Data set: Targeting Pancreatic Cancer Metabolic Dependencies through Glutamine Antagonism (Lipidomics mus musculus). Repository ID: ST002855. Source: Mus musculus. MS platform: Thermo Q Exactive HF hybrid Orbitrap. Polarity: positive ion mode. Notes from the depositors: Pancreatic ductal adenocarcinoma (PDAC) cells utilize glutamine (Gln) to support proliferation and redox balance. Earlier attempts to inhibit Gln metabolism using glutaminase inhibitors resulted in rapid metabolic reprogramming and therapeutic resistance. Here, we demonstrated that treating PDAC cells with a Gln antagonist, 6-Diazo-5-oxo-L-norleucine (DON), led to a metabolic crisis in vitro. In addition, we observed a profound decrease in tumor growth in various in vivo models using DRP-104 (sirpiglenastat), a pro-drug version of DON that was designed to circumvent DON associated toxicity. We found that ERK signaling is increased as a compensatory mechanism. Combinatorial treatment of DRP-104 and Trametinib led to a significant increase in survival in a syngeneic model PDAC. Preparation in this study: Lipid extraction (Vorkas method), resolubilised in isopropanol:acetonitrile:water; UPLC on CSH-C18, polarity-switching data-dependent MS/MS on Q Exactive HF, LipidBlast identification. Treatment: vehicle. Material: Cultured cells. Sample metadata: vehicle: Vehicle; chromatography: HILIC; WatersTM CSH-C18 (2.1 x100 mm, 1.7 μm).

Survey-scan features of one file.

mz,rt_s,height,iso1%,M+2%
681.6152,684,1.6e4,-,-
500.3217,684,1.6e4,-,-
434.3109,684,1.5e4,-,-
490.4100,684,1.4e4,-,-
462.2888,684,1.4e4,-,-
793.5147,684,1.4e4,-,-
807.5583,686,1.8e5,46,13
783.5144,686,1.2e5,43,33
768.0447,686,8.1e4,72,-
868.4925,686,4.5e4,28,-
371.2639,686,3.2e4,-,-
798.0261,686,2.4e4,-,-
883.5455,686,2.4e4,61,-
391.7772,686,2.2e4,-,-
1487.0832,686,2.2e4,-,-
865.5178,686,2.0e4,-,-
805.0534,686,1.9e4,-,-
1190.2927,686,1.7e4,143,-
738.5399,687,7.3e4,41,-
604.5381,687,4.4e4,-,-
889.5615,687,3.3e4,-,-
895.5118,687,2.7e4,-,-
774.6112,687,2.4e4,-,-
783.0243,687,2.1e4,-,-
703.2484,687,2.0e4,-,-
891.6408,688,2.2e4,-,-
538.1620,688,2.2e4,-,-
492.4036,688,2.1e4,-,-
882.5973,688,2.0e4,-,-
692.5503,688,1.4e4,-,-
712.5247,689,3.0e4,50,-
799.5097,689,1.8e4,-,-
885.5463,691,1.0e5,51,17
778.5743,691,4.8e4,51,-
533.8842,691,4.5e4,26,-
907.5278,691,4.5e4,50,-
369.2380,691,4.4e4,-,-
727.0381,691,3.8e4,72,-
374.3261,691,2.0e4,-,-
702.5072,691,1.3e4,-,-
792.5512,691,1.3e4,-,-
369.3512,692,1.1e5,31,-
797.5289,692,6.2e4,54,-
770.5694,692,6.1e4,53,17
353.2659,692,5.4e4,-,-
376.2090,692,5.0e4,26,-
790.5742,692,4.0e4,58,-
355.2635,692,2.8e4,-,-
766.5745,692,2.7e4,-,-
736.5245,692,1.9e4,-,-
593.9417,692,1.8e4,-,-
806.4910,692,1.8e4,-,-
766.5347,692,1.6e4,-,-
722.5108,692,1.5e4,-,-
450.3702,692,1.3e4,-,-
744.4938,693,1.4e5,41,-
786.4784,693,1.3e5,44,35
597.9364,693,1.1e5,24,-
555.8893,693,9.0e4,19,-
848.4684,693,8.1e4,50,-
381.2971,693,7.1e4,-,-
729.0213,693,6.8e4,-,-
714.5431,693,5.9e4,50,-
578.9052,693,5.8e4,14,-
718.5376,693,5.2e4,38,-
535.8833,693,5.1e4,-,-
826.4865,693,4.8e4,47,-
890.6377,693,3.6e4,-,-
412.2802,693,3.5e4,36,-
614.4087,693,3.2e4,-,-
871.4562,693,3.2e4,54,-
884.6059,693,3.0e4,49,-
619.9185,693,2.8e4,-,-
795.6988,693,2.7e4,-,-
554.9051,693,2.7e4,-,-
898.4753,693,2.5e4,-,-
829.4703,693,2.4e4,-,-
446.7198,693,2.3e4,-,-
553.8939,693,2.1e4,-,-
740.5210,693,2.0e4,-,-
409.3437,693,1.9e4,-,-
648.4964,693,1.8e4,-,-
762.6005,693,1.8e4,-,-
619.8820,693,1.8e4,-,-
595.9428,693,1.7e4,-,-
862.6245,693,1.5e4,-,-
854.5667,695,8.7e4,54,17
810.5225,695,8.3e4,51,-
423.3805,695,4.9e4,28,-
805.5548,695,2.1e4,-,-
804.5058,695,2.0e4,-,-
840.6222,695,1.8e4,-,-
593.9059,695,1.7e4,-,-
705.5404,695,1.6e4,-,-
595.9313,696,3.6e4,-,-
618.5129,696,1.3e4,-,-
808.5850,697,6.0e4,62,15
897.5464,697,4.3e4,54,19
919.5283,697,2.3e4,55,-
830.5669,697,1.5e4,45,-
